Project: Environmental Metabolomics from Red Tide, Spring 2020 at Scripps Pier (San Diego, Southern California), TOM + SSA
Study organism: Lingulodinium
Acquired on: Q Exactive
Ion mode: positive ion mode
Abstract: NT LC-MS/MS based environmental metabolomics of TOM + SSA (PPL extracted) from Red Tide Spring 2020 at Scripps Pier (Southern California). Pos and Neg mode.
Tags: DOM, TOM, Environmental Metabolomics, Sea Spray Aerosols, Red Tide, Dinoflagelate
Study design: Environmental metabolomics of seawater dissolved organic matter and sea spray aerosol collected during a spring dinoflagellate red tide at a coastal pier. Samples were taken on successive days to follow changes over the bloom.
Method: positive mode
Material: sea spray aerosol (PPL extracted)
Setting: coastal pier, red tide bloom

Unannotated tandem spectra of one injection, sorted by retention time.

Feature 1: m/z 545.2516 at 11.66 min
77.952	4
95.086	3
120.070	2
128.923	3
170.970	6
179.016	16
201.091	3
235.079	72
253.035	3
257.153	3
259.170	3
262.139	3
263.144	4
274.959	2
291.141	100
303.027	4
309.152	8
311.759	3
311.801	6
311.833	3
331.022	25
359.093	2
363.012	4
365.214	17
387.085	95
429.132	5
476.998	2

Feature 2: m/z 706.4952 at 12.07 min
327.078	14
383.141	33
439.203	56
495.266	100
551.329	49
607.391	46
663.454	26

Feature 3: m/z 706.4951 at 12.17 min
327.078	17
383.141	34
439.203	59
495.266	100
551.329	46
607.391	46
663.454	27

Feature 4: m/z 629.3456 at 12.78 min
151.022	2
179.016	16
197.027	3
207.085	3
235.079	77
239.057	3
249.195	3
262.136	2
263.147	5
291.141	100
292.199	9
309.151	13
331.022	19
333.244	3
359.091	2
365.214	42
387.085	75
461.164	3

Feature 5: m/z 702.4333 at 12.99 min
90.977	17
91.949	1
158.964	24
226.951	49
294.940	2
362.926	9
430.915	3
702.434	100

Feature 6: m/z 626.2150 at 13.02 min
91.058	62
114.073	3
149.045	10
167.055	14
221.085	5
223.064	44
225.043	40
227.022	11
239.095	9
241.092	3
266.996	3
268.978	16
281.051	13
283.030	6
285.010	62
295.102	2
297.081	6
299.062	68
303.020	11
324.985	2
341.018	4
342.997	3
355.070	100
359.029	33
371.101	26
373.080	11
429.089	13
445.119	3

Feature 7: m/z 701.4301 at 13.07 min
89.060	6
90.977	23
91.948	8
204.953	8
220.935	12
342.981	7
363.863	6
577.259	7
673.809	7
675.062	10
687.584	11
696.222	7
701.430	100
